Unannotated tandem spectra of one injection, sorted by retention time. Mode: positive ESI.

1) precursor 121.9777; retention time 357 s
[113.9629 ... 100; 99.9478 ... 66; 109.9434 ... 19; 115.9427 ... 14; 111.9683 ... 13; 90.9468 ... 7; 119.0555 ... 7; 98.9407 ... 5; 100.9452 ... 5; 111.9345 ... 5; 95.0499 ... 5; 116.9670 ... 4]

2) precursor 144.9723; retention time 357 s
[121.9657 ... 100; 131.9613 ... 52]

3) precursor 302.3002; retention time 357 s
[131.9316 ... 100; 284.2986 ... 85; 213.9911 ... 40; 263.1288 ... 37; 280.1156 ... 34; 146.8576 ... 33; 133.0860 ... 32; 242.9715 ... 32; 163.9150 ... 30; 277.9491 ... 30; 300.2858 ... 30; 212.1664 ... 29; 282.2430 ... 27; 223.1573 ... 26; 295.8914 ... 26; 191.1443 ... 23; 291.1237 ... 23; 133.9209 ... 21]

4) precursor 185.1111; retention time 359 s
[185.1136 ... 100; 142.9606 ... 30; 141.9581 ... 16; 160.9695 ... 13; 140.9436 ... 10; 161.9696 ... 9; 127.9750 ... 7; 99.9675 ... 7; 101.9492 ... 6; 139.9728 ... 6; 140.9836 ... 6; 117.9428 ... 6; 126.9513 ... 6; 143.9188 ... 6; 97.9696 ... 5; 158.9712 ... 5; 173.0558 ... 5; 113.9663 ... 5]

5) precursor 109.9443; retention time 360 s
[87.0037 ... 100; 77.9985 ... 42; 96.0093 ... 28; 82.9965 ... 16; 99.0130 ... 13; 99.9477 ... 12; 90.9467 ... 5; 88.0040 ... 5; 86.0070 ... 4]

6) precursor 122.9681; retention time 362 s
[113.9624 ... 100; 99.9473 ... 49; 90.9464 ... 16; 115.9415 ... 13; 114.9611 ... 8; 109.9441 ... 6; 107.9569 ... 6]

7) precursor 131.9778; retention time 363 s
[121.9658 ... 100; 90.9039 ... 14; 118.9100 ... 6; 122.9669 ... 5; 86.0964 ... 5]

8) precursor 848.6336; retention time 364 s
[848.6375 ... 100; 685.4494 ... 44; 175.1265 ... 42; 117.0933 ... 36; 569.1174 ... 34; 625.1994 ... 33; 85.0168 ... 32; 359.7905 ... 32; 565.5131 ... 32; 413.9850 ... 31; 789.1907 ... 31; 661.3882 ... 30; 755.2622 ... 30; 779.6599 ... 29; 714.0499 ... 28; 778.7463 ... 28; 670.8829 ... 27; 750.9031 ... 26]

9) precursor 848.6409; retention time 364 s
[848.6324 ... 100; 117.0914 ... 43; 622.0278 ... 34; 175.1361 ... 29; 510.0172 ... 23; 413.0211 ... 22; 694.4727 ... 22; 540.0117 ... 21; 529.2413 ... 20; 803.9460 ... 20; 257.8401 ... 20; 115.0764 ... 19; 397.0439 ... 18; 700.3221 ... 18; 759.7308 ... 18; 846.6029 ... 18; 289.0196 ... 18; 742.4143 ... 18]

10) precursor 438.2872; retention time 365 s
[438.2884 ... 100; 237.1257 ... 14; 115.9565 ... 12; 385.1300 ... 11; 140.9861 ... 10; 107.0876 ... 10; 127.0136 ... 9; 117.0958 ... 9; 152.9635 ... 9; 236.0673 ... 9; 354.0976 ... 9; 253.8977 ... 8; 233.2275 ... 8; 266.0917 ... 8; 415.7715 ... 8; 156.9888 ... 7; 194.0424 ... 7; 208.0031 ... 7]

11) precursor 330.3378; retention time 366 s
[330.3406 ... 100; 246.8540 ... 22; 264.8709 ... 22; 328.2740 ... 16; 328.3180 ... 15; 200.8680 ... 13; 237.2330 ... 11; 115.0726 ... 10; 139.1140 ... 10; 234.0699 ... 9; 203.0025 ... 9; 77.0052 ... 8; 236.8712 ... 8; 217.0910 ... 8; 252.9762 ... 8; 290.0945 ... 8; 294.9134 ... 7; 311.1831 ... 7]

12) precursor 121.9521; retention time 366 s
[113.9639 ... 100; 99.9474 ... 73; 90.9499 ... 12; 117.9550 ... 10; 109.9423 ... 6; 110.9499 ... 5; 97.9328 ... 4]

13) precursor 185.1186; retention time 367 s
[185.1162 ... 100; 142.9528 ... 12; 100.9450 ... 11; 117.9690 ... 11; 145.9263 ... 11; 121.9609 ... 10; 127.0937 ... 10; 143.9605 ... 10; 163.9372 ... 9; 116.9715 ... 9; 139.9574 ... 9; 111.1158 ... 9; 135.9339 ... 9; 156.9646 ... 8; 141.9603 ... 8; 143.0742 ... 8; 178.9878 ... 7; 114.9624 ... 7]

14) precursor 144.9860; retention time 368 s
[121.9656 ... 100; 131.9612 ... 62]

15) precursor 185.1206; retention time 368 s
[163.9416 ... 100; 116.9640 ... 86; 143.9551 ... 67; 177.1023 ... 60; 98.9674 ... 51; 113.9598 ... 47; 117.9786 ... 47; 101.9465 ... 46; 128.9461 ... 46; 145.9261 ... 42; 157.1011 ... 40; 160.9725 ... 40; 161.9728 ... 39; 162.9994 ... 39; 166.9348 ... 37; 104.9559 ... 35; 143.9168 ... 35; 141.9590 ... 33]

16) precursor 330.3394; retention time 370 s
[330.3365 ... 100; 106.0873 ... 11; 293.1174 ... 6; 300.1581 ... 5; 202.0345 ... 5; 239.9870 ... 5; 267.0638 ... 4; 312.2857 ... 4; 264.8642 ... 4; 306.8690 ... 4; 129.9699 ... 4; 292.9122 ... 3; 77.0022 ... 3; 311.2138 ... 3; 165.1142 ... 3; 208.8928 ... 3; 328.3147 ... 3; 188.8652 ... 3]

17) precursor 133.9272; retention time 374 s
[123.9641 ... 100; 133.9269 ... 9; 121.9677 ... 5]

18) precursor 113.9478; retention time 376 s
[90.9471 ... 100; 100.9432 ... 52; 108.9588 ... 12; 91.9470 ... 6; 101.9458 ... 6]

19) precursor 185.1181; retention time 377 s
[185.1142 ... 100; 161.9672 ... 15; 143.9171 ... 14; 143.9580 ... 13; 163.9438 ... 11; 98.9710 ... 10; 146.9892 ... 9; 83.9542 ... 8; 145.9334 ... 8; 160.9769 ... 8; 141.9590 ... 7; 129.0720 ... 7; 162.0222 ... 7; 127.9822 ... 6; 150.9686 ... 6; 159.9696 ... 6; 140.9908 ... 6; 141.9294 ... 6]

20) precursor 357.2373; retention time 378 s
[357.2411 ... 100; 339.2295 ... 54; 341.2120 ... 45; 340.2390 ... 36; 95.0851 ... 28; 271.1273 ... 25; 355.2842 ... 25; 341.2421 ... 23; 238.2529 ... 22; 121.0359 ... 20; 139.0063 ... 20; 222.8595 ... 20; 170.0292 ... 17; 263.0219 ... 17; 137.0120 ... 16; 339.3402 ... 16; 186.0401 ... 15; 319.0762 ... 15]

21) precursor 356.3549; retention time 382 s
[356.3533 ... 100; 339.2396 ... 32; 137.0108 ... 12; 131.0691 ... 8; 115.9579 ... 7; 190.9492 ... 7; 233.8035 ... 7; 332.3097 ... 7; 333.9774 ... 7; 184.0494 ... 6; 173.0787 ... 6; 205.0126 ... 6; 313.1982 ... 6; 314.9765 ... 6; 255.1328 ... 6; 226.2217 ... 6; 248.1292 ... 6; 354.7242 ... 6]

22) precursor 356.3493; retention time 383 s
[356.3512 ... 100; 339.2242 ... 16; 340.2258 ... 11; 341.2172 ... 9; 271.1286 ... 8; 354.3134 ... 8; 296.2805 ... 6; 178.9600 ... 5; 299.0839 ... 5; 199.0235 ... 5; 185.9990 ... 4; 144.0361 ... 4; 211.0749 ... 4; 288.1591 ... 4; 243.2379 ... 4; 275.8682 ... 4; 321.1104 ... 4; 339.3489 ... 4]

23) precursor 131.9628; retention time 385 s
[121.9659 ... 100; 131.9611 ... 48; 90.9041 ... 7; 86.0974 ... 6]

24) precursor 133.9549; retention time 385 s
[123.9651 ... 100; 110.9125 ... 13; 92.9009 ... 13; 122.9530 ... 6; 77.0389 ... 5; 108.0344 ... 5; 131.0116 ... 5; 79.0520 ... 4]

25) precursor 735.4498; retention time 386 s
[735.4494 ... 100; 690.4446 ... 13; 320.6690 ... 11; 245.0516 ... 9; 575.7617 ... 9; 650.0486 ... 9; 108.0916 ... 8; 428.9343 ... 8; 512.3127 ... 8; 225.0012 ... 8; 315.3650 ... 8; 674.0122 ... 8; 727.7902 ... 8; 179.9133 ... 8; 300.1686 ... 8; 413.2009 ... 8; 598.0896 ... 8; 691.4550 ... 8]

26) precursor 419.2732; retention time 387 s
[419.2759 ... 100; 327.9689 ... 13; 150.8977 ... 12; 353.1982 ... 11; 371.7847 ... 11; 170.9705 ... 10; 272.2455 ... 10; 312.3267 ... 10; 221.0900 ... 10; 368.0280 ... 10; 143.0110 ... 9; 236.0690 ... 9; 339.1534 ... 9; 267.9443 ... 9; 336.1888 ... 9; 374.1758 ... 9; 375.2264 ... 9; 331.0337 ... 8]

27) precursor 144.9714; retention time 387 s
[121.9659 ... 100; 131.9613 ... 61]

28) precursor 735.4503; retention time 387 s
[735.4516 ... 100; 689.4462 ... 14; 87.0413 ... 11; 690.4451 ... 8; 733.4606 ... 7; 616.1411 ... 6; 176.0441 ... 6; 662.6313 ... 6; 340.7522 ... 6; 446.0707 ... 6; 177.0320 ... 5; 140.0435 ... 5; 653.3284 ... 5; 399.2304 ... 5; 589.3599 ... 5; 670.8694 ... 5; 732.5139 ... 5; 174.1306 ... 5]

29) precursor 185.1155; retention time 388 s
[185.1153 ... 100; 127.9747 ... 18; 143.9589 ... 16; 161.9161 ... 10; 143.9202 ... 10; 144.9948 ... 9; 141.9644 ... 9; 129.9765 ... 8; 145.9547 ... 8; 113.9612 ... 8; 124.0894 ... 8; 117.9803 ... 7; 128.9408 ... 7; 125.9673 ... 6; 127.0914 ... 6; 160.9630 ... 6; 176.9656 ... 6; 142.9662 ... 6]

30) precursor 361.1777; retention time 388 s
[361.1757 ... 100; 195.1250 ... 28; 326.3059 ... 12; 149.0224 ... 11; 171.1398 ... 10; 359.2560 ... 10; 314.8797 ... 10; 323.1069 ... 10; 139.1083 ... 10; 182.9604 ... 10; 137.0827 ... 9; 89.0605 ... 8; 146.9790 ... 8; 272.8235 ... 8; 342.2467 ... 8; 209.1822 ... 8; 359.2258 ... 8; 355.8231 ... 7]

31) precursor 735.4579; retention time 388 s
[735.4519 ... 100; 689.4537 ... 16; 710.2047 ... 11; 339.1878 ... 9; 732.5481 ... 9; 438.9891 ... 9; 218.0086 ... 8; 597.7482 ... 8; 146.0924 ... 8; 360.0195 ... 7; 732.4848 ... 7; 192.1477 ... 7; 268.9016 ... 7; 271.1992 ... 7; 356.7993 ... 7; 711.5164 ... 7; 155.9947 ... 6; 238.1198 ... 6]

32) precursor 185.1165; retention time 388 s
[185.1163 ... 100; 117.9782 ... 19; 141.9566 ... 12; 95.0094 ... 12; 142.9584 ... 11; 131.9785 ... 9; 161.9418 ... 6; 98.9710 ... 6; 125.0973 ... 6; 116.9623 ... 5; 153.9582 ... 4; 160.9771 ... 4]

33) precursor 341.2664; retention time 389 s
[341.2663 ... 100; 172.9550 ... 15; 190.1165 ... 10; 219.8036 ... 9; 339.2477 ... 9; 307.1142 ... 8; 322.3102 ... 8; 181.1036 ... 8; 209.0869 ... 8; 131.9764 ... 8; 272.1634 ... 8; 225.1084 ... 7; 287.2328 ... 7; 325.2792 ... 7; 208.1192 ... 7; 279.8531 ... 7; 79.0546 ... 7; 134.8900 ... 7]

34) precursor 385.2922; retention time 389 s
[385.2951 ... 100; 159.1335 ... 6; 234.9597 ... 6; 211.1723 ... 6; 350.3090 ... 5; 226.1782 ... 5; 309.2010 ... 4; 200.9961 ... 4; 183.0481 ... 4; 138.0305 ... 4; 198.1278 ... 4; 229.9220 ... 4; 356.9859 ... 4; 135.1208 ... 4; 288.9980 ... 4; 224.0285 ... 4; 176.9727 ... 4; 207.0715 ... 3]

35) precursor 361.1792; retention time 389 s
[361.1762 ... 100; 85.0570 ... 12; 107.0715 ... 11; 195.0674 ... 10; 131.0874 ... 9; 195.1222 ... 8; 298.8577 ... 8; 89.0605 ... 8; 317.0393 ... 8; 322.9570 ... 8; 133.1027 ... 7; 133.9749 ... 7; 184.9240 ... 7; 283.2644 ... 7; 77.0017 ... 7; 192.0538 ... 7; 296.9646 ... 7; 217.0704 ... 7]

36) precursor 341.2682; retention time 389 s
[341.2645 ... 100; 131.9276 ... 13; 172.9548 ... 11; 312.8888 ... 7; 174.9590 ... 5; 339.2523 ... 5; 190.9689 ... 5; 331.6932 ... 5; 339.2022 ... 5; 160.9863 ... 5; 277.9325 ... 5; 277.9623 ... 5; 123.0818 ... 5; 97.1013 ... 4; 244.0796 ... 4; 173.0349 ... 4; 316.0856 ... 4; 185.0952 ... 4]

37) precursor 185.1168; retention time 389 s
[185.1152 ... 100; 142.9601 ... 17; 97.9682 ... 11; 122.9653 ... 9; 167.1067 ... 7; 135.9451 ... 7; 143.9165 ... 6; 177.1711 ... 6; 162.9679 ... 6; 163.9513 ... 5; 117.9793 ... 5; 138.9960 ... 5; 123.9447 ... 5; 178.9980 ... 5; 181.9535 ... 5; 160.9729 ... 4; 98.9698 ... 4; 126.9707 ... 4]

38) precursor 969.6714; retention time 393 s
[969.6750 ... 100; 326.1249 ... 8; 778.2545 ... 7; 656.4658 ... 6; 953.4512 ... 6; 294.1989 ... 6; 510.7774 ... 6; 225.9136 ... 5; 965.4708 ... 5; 173.1379 ... 5; 332.8981 ... 5; 600.7219 ... 5; 640.4396 ... 5; 566.3227 ... 5; 256.2080 ... 4; 401.1301 ... 4; 411.9289 ... 4; 544.6063 ... 4]

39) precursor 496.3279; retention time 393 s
[307.2606 ... 100; 469.9167 ... 100; 183.0728 ... 89; 183.1211 ... 89; 227.2495 ... 89; 412.7352 ... 81; 480.2487 ... 78; 117.0893 ... 76; 249.1796 ... 76; 400.8414 ... 76; 180.0250 ... 73; 97.0627 ... 70; 178.9313 ... 68; 177.0635 ... 65; 237.0580 ... 65; 285.0699 ... 65; 331.1107 ... 65; 434.3569 ... 65]

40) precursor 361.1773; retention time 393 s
[361.1753 ... 100; 178.9540 ... 11; 213.9947 ... 10; 85.1004 ... 9; 326.6747 ... 8; 359.1865 ... 8; 208.8507 ... 8; 241.1826 ... 8; 342.2557 ... 8; 189.9144 ... 7; 318.9631 ... 7; 169.1670 ... 7; 290.6984 ... 7; 316.3088 ... 7; 316.8836 ... 7; 359.2607 ... 7; 313.0851 ... 6; 340.1553 ... 6]

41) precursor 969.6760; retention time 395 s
[969.6704 ... 100; 228.1622 ... 11; 568.9378 ... 11; 843.1735 ... 10; 966.7314 ... 9; 355.0092 ... 9; 652.5762 ... 9; 609.3511 ... 8; 520.6984 ... 7; 910.0241 ... 7; 544.3563 ... 7; 582.9471 ... 7; 867.9429 ... 7; 965.7119 ... 7; 250.1453 ... 7; 773.2867 ... 7; 245.9414 ... 6; 370.9794 ... 6]

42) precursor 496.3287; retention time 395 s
[496.3275 ... 100; 186.1256 ... 20; 255.1682 ... 12; 474.5288 ... 10; 400.7939 ... 10; 424.6810 ... 9; 422.4415 ... 8; 85.0985 ... 8; 87.0441 ... 8; 219.9330 ... 8; 225.1880 ... 8; 245.1676 ... 8; 256.9837 ... 8; 171.1771 ... 7; 494.5554 ... 7; 81.0315 ... 7; 286.3093 ... 7; 426.8297 ... 7]

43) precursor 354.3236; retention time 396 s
[106.0849 ... 100; 89.0427 ... 83; 334.2587 ... 75; 331.2973 ... 72; 146.9331 ... 68; 172.8295 ... 64; 339.2213 ... 57; 313.8495 ... 53; 123.1134 ... 51; 279.2310 ... 51; 309.0903 ... 51; 131.0903 ... 49; 233.8359 ... 49; 337.1815 ... 49; 85.0460 ... 47; 337.3318 ... 45; 117.0749 ... 43; 291.8140 ... 43]

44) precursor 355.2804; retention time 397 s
[355.2804 ... 100; 331.3113 ... 50; 99.0601 ... 34; 315.2964 ... 32; 353.3069 ... 32; 178.0153 ... 29; 286.1444 ... 26; 353.2700 ... 25; 85.0457 ... 24; 262.1262 ... 24; 113.9621 ... 23; 331.1619 ... 23; 339.1691 ... 21; 170.1074 ... 20; 142.1070 ... 19; 232.0903 ... 18; 256.8862 ... 18; 120.0806 ... 18]

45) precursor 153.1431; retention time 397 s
[153.1394 ... 100; 128.9304 ... 5]

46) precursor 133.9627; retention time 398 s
[123.9637 ... 100; 133.9598 ... 52; 92.9019 ... 5; 122.9694 ... 4]

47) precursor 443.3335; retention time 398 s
[443.3340 ... 100; 194.9444 ... 9; 252.9779 ... 9; 342.3474 ... 9; 368.1968 ... 8; 323.8539 ... 8; 340.0465 ... 8; 183.0040 ... 7; 223.2038 ... 7; 87.0431 ... 7; 157.1045 ... 6; 213.1062 ... 6; 316.8434 ... 6; 359.1941 ... 6; 128.9970 ... 6; 292.0916 ... 6; 299.2751 ... 6; 441.3416 ... 6]

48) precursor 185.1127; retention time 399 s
[185.1124 ... 100; 143.9574 ... 12; 143.9397 ... 10; 153.9248 ... 10; 160.9732 ... 9; 129.9678 ... 9; 163.9668 ... 9; 174.9772 ... 9; 95.9735 ... 9; 97.1000 ... 8; 117.9816 ... 8; 98.9699 ... 8; 128.9382 ... 7; 116.9768 ... 7; 161.9879 ... 7; 141.0704 ... 6; 159.9666 ... 6; 127.9724 ... 5]

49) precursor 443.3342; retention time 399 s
[443.3342 ... 100; 238.9614 ... 16; 371.0317 ... 10; 210.0143 ... 9; 221.0389 ... 9; 378.0040 ... 9; 441.1897 ... 8; 170.1177 ... 8; 229.9017 ... 8; 174.9528 ... 7; 251.2717 ... 7; 413.1734 ... 7; 133.0855 ... 7; 192.9799 ... 7; 381.2238 ... 7; 247.1818 ... 7; 276.9811 ... 7; 187.0574 ... 6]

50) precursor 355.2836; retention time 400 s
[355.2806 ... 100; 158.1388 ... 16; 83.0863 ... 16; 353.2968 ... 15; 183.9366 ... 14; 113.0830 ... 13; 180.1152 ... 11; 114.0795 ... 11; 319.1528 ... 10; 111.1151 ... 10; 101.0426 ... 10; 307.1433 ... 10; 227.9940 ... 9; 244.8808 ... 9; 77.0066 ... 8; 99.0583 ... 8; 333.3169 ... 8; 231.1133 ... 8]

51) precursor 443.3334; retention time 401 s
[443.3381 ... 100; 256.9835 ... 16; 441.2876 ... 15; 182.0556 ... 11; 191.0965 ... 11; 393.0789 ... 11; 263.0292 ... 9; 299.2552 ... 9; 79.0569 ... 8; 131.0673 ... 8; 137.1059 ... 8; 268.9414 ... 8; 277.0809 ... 8; 300.8349 ... 8; 241.0272 ... 7; 279.9161 ... 7; 173.1282 ... 7; 238.9649 ... 7]

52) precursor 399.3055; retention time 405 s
[399.3082 ... 100; 115.9591 ... 22; 377.0016 ... 11; 346.9909 ... 7; 379.3203 ... 5; 367.9953 ... 4; 229.9246 ... 4; 247.9314 ... 4; 366.9958 ... 4; 353.9638 ... 3; 133.0284 ... 3; 378.0027 ... 3; 269.9299 ... 3; 267.9411 ... 3; 375.9606 ... 3; 378.7897 ... 3; 332.9499 ... 3; 113.9613 ... 3]

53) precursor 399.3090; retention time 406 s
[399.3064 ... 100; 115.9584 ... 13; 377.0076 ... 9; 356.9983 ... 9; 366.9994 ... 8; 316.9832 ... 6; 377.9998 ... 4; 306.9789 ... 4; 379.3138 ... 3; 133.9673 ... 3; 212.9135 ... 3; 229.9228 ... 3; 325.9947 ... 3; 353.9122 ... 2; 335.9989 ... 2; 184.2046 ... 2; 269.0954 ... 2; 196.2141 ... 2]

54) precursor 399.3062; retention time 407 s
[399.3095 ... 100; 115.9605 ... 15; 377.0027 ... 12; 346.9935 ... 9; 367.0018 ... 7; 74.9334 ... 7; 378.0108 ... 7; 356.9928 ... 6; 368.0023 ... 6; 233.9635 ... 6; 379.3151 ... 5; 309.1608 ... 5; 133.9718 ... 5; 366.0042 ... 4; 382.1562 ... 4; 195.0849 ... 4; 355.9452 ... 4; 116.9655 ... 4]

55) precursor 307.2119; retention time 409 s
[307.2094 ... 100; 137.0098 ... 41; 305.1586 ... 40; 121.0118 ... 37; 223.1180 ... 33; 289.1984 ... 32; 205.1046 ... 30; 305.2458 ... 20; 153.0005 ... 19; 239.1168 ... 13; 123.0078 ... 12; 221.1063 ... 11; 141.9558 ... 10; 208.9731 ... 10; 88.0466 ... 9; 150.0645 ... 9; 272.8800 ... 8; 154.9875 ... 8]

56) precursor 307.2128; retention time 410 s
[307.2121 ... 100; 121.0134 ... 42; 289.1995 ... 22; 137.0100 ... 21; 305.1617 ... 19; 205.1069 ... 16; 122.0125 ... 11; 153.0038 ... 10; 155.0177 ... 8; 223.1185 ... 7; 118.9967 ... 7; 305.2464 ... 7; 239.1100 ... 7; 138.0120 ... 6; 221.1023 ... 5; 240.1158 ... 5; 88.0497 ... 5; 224.1149 ... 5]

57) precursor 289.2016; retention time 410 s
[121.0125 ... 100; 137.0100 ... 61; 223.1201 ... 54; 205.1046 ... 27; 153.0025 ... 25; 171.0132 ... 23; 122.0135 ... 19; 138.0096 ... 18; 221.1051 ... 17; 239.1080 ... 15; 155.0193 ... 12; 139.0059 ... 9; 172.0127 ... 6; 173.0187 ... 6; 223.0822 ... 5; 259.0818 ... 4; 179.1108 ... 4; 272.1750 ... 4]

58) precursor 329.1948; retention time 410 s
[307.2099 ... 100; 121.0122 ... 56; 137.0065 ... 35; 289.2014 ... 20; 308.2101 ... 15; 205.1037 ... 12; 118.9957 ... 11; 329.1996 ... 11; 223.1176 ... 9; 239.1144 ... 8; 310.3183 ... 8; 221.0976 ... 8; 155.0185 ... 7; 122.0129 ... 7; 153.0031 ... 7; 290.1987 ... 7; 327.2638 ... 6; 264.2529 ... 5]

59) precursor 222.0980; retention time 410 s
[211.0900 ... 100; 153.0033 ... 80; 169.0413 ... 79; 97.9681 ... 66; 166.9473 ... 57; 158.9293 ... 55; 173.9669 ... 53; 121.9998 ... 49; 131.9742 ... 46; 83.0814 ... 44; 118.9945 ... 44; 137.9275 ... 42; 139.0050 ... 42; 121.0144 ... 40; 169.9194 ... 39; 163.0420 ... 37; 125.9869 ... 35; 116.9902 ... 34]

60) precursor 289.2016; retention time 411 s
[121.0127 ... 100; 137.0084 ... 81; 223.1177 ... 64; 153.0027 ... 40; 205.1082 ... 27; 171.0136 ... 26; 239.1141 ... 21; 221.1010 ... 20; 224.1161 ... 17; 289.2003 ... 14; 155.0214 ... 14; 122.0162 ... 13; 138.0063 ... 10; 118.9998 ... 9; 123.0097 ... 7; 225.1204 ... 5; 139.0249 ... 5; 154.0034 ... 4]

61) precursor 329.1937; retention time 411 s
[307.2115 ... 100; 121.0125 ... 68; 137.0072 ... 33; 223.1140 ... 27; 329.1919 ... 22; 289.2002 ... 16; 205.1032 ... 14; 153.0053 ... 14; 118.9984 ... 8; 155.0199 ... 7; 290.2059 ... 7; 327.2650 ... 6; 221.1062 ... 6; 138.0065 ... 6; 122.0146 ... 5; 239.1137 ... 5; 171.0181 ... 5; 308.2078 ... 5]

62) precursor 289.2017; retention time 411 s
[121.0129 ... 100; 137.0082 ... 81; 223.1178 ... 76; 205.1066 ... 54; 153.0027 ... 52; 171.0151 ... 43; 289.2005 ... 28; 224.1151 ... 22; 239.1127 ... 18; 221.1014 ... 15; 118.9956 ... 11; 138.0106 ... 10; 155.0197 ... 10; 122.0132 ... 8; 172.0166 ... 8; 139.0065 ... 8; 123.0072 ... 8; 206.1074 ... 7]

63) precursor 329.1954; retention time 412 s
[307.2109 ... 100; 121.0143 ... 85; 137.0086 ... 57; 223.1200 ... 42; 205.1080 ... 38; 289.2008 ... 37; 171.0154 ... 32; 153.0040 ... 29; 122.0167 ... 21; 327.2716 ... 15; 221.1038 ... 13; 239.1165 ... 12; 118.9974 ... 11; 308.2074 ... 11; 224.1196 ... 11; 231.1081 ... 10; 89.0577 ... 9; 312.3273 ... 9]

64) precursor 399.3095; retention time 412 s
[399.3075 ... 100; 367.0006 ... 12; 115.9594 ... 12; 335.9920 ... 4; 376.9989 ... 4; 368.0018 ... 3; 356.9995 ... 3; 133.9737 ... 3; 131.9730 ... 3; 229.9190 ... 3; 299.1635 ... 3; 377.0262 ... 3; 314.8327 ... 2; 357.9588 ... 2; 383.1852 ... 2; 298.7577 ... 2; 311.8535 ... 2; 328.9776 ... 2]

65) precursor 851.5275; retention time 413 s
[851.5347 ... 100; 805.5267 ... 21; 547.0763 ... 10; 848.9220 ... 9; 176.9772 ... 9; 363.0350 ... 9; 791.5793 ... 9; 125.0938 ... 8; 790.3806 ... 8; 849.4240 ... 8; 88.0443 ... 7; 396.1016 ... 7; 489.2915 ... 7; 792.0199 ... 7; 261.1317 ... 7; 571.8113 ... 7; 707.4849 ... 7; 709.0312 ... 7]

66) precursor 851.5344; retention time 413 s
[851.5383 ... 100; 805.5260 ... 11; 848.5916 ... 10; 847.5720 ... 10; 806.5364 ... 9; 413.1560 ... 8; 87.0434 ... 7; 700.1035 ... 6; 243.1066 ... 6; 814.4869 ... 6; 154.9723 ... 6; 184.0997 ... 5; 825.3924 ... 5; 168.9879 ... 5; 573.3588 ... 5; 795.4636 ... 5; 192.9805 ... 5; 274.1773 ... 5]

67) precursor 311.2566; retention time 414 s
[311.2529 ... 100; 287.8381 ... 12; 169.1015 ... 11; 157.1076 ... 10; 287.9316 ... 10; 129.0682 ... 9; 246.8986 ... 8; 292.2630 ... 8; 97.9695 ... 8; 114.9866 ... 8; 113.9651 ... 7; 269.8661 ... 7; 121.0995 ... 7; 256.2672 ... 6; 266.0911 ... 6; 281.3278 ... 6; 268.3023 ... 5; 284.9821 ... 5]

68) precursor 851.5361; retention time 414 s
[851.5323 ... 100; 805.5215 ... 16; 848.6022 ... 8; 355.7670 ... 6; 181.1032 ... 6; 849.8972 ... 6; 187.0615 ... 5; 229.1737 ... 5; 87.0477 ... 5; 117.0839 ... 5; 779.5934 ... 5; 302.9102 ... 5; 800.2842 ... 5; 847.5580 ... 5; 806.5310 ... 5; 451.1359 ... 4; 261.1626 ... 4; 591.1087 ... 4]

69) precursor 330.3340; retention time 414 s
[330.3377 ... 100; 312.3307 ... 11; 137.0148 ... 10; 307.2129 ... 10; 121.0125 ... 8; 300.9165 ... 6; 136.0643 ... 6; 85.0998 ... 5; 308.2169 ... 5; 133.0874 ... 4; 219.2123 ... 4; 211.9562 ... 4; 269.9833 ... 4; 194.9748 ... 4; 239.1118 ... 4; 90.0529 ... 4; 106.0810 ... 4; 156.0189 ... 4]

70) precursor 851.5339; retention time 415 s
[851.5330 ... 100; 805.5264 ... 17; 847.5926 ... 8; 847.7274 ... 5; 284.2708 ... 5; 470.9205 ... 5; 227.0516 ... 5; 755.5934 ... 5; 706.2628 ... 4; 831.4814 ... 4; 89.0466 ... 4; 184.0654 ... 4; 227.9187 ... 4; 651.0748 ... 4; 801.0412 ... 4; 181.0239 ... 4; 546.2511 ... 4; 764.3757 ... 4]

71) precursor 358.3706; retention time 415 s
[358.3676 ... 100; 356.3507 ... 19; 356.2809 ... 18; 261.1830 ... 6; 340.3583 ... 6; 338.3365 ... 6; 280.2646 ... 5; 163.0709 ... 4; 120.9739 ... 4; 311.9605 ... 3; 107.9687 ... 3; 217.1946 ... 3; 333.2857 ... 3; 315.9225 ... 3; 355.8916 ... 3; 338.9824 ... 3; 222.9707 ... 3; 224.0000 ... 3]

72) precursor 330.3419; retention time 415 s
[330.3377 ... 100; 312.3322 ... 12; 307.2214 ... 8; 218.8759 ... 6; 121.0114 ... 6; 216.1794 ... 5; 137.0130 ... 5; 255.2267 ... 5; 88.0775 ... 5; 128.0619 ... 5; 144.9972 ... 5; 227.2001 ... 5; 83.0833 ... 4; 286.8297 ... 4; 328.2765 ... 4; 295.8934 ... 4; 313.2711 ... 4; 313.9020 ... 4]

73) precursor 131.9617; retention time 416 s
[121.9649 ... 100; 131.9615 ... 43; 90.9023 ... 10; 86.0972 ... 6]

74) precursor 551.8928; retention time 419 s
[117.0919 ... 100; 186.1246 ... 87; 242.2830 ... 81; 113.0666 ... 66; 487.2654 ... 63; 428.3663 ... 58; 233.1763 ... 55; 549.8693 ... 55; 514.8286 ... 52; 204.1559 ... 51; 345.7804 ... 51; 215.1410 ... 46; 302.2004 ... 45; 464.7920 ... 45; 149.1311 ... 43; 175.1292 ... 42; 305.0457 ... 42; 449.1505 ... 42]

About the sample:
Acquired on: maXis
Study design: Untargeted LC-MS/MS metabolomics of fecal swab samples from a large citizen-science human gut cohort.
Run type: blank
Project: AmericanGut3K dataset
Keywords: Fecal
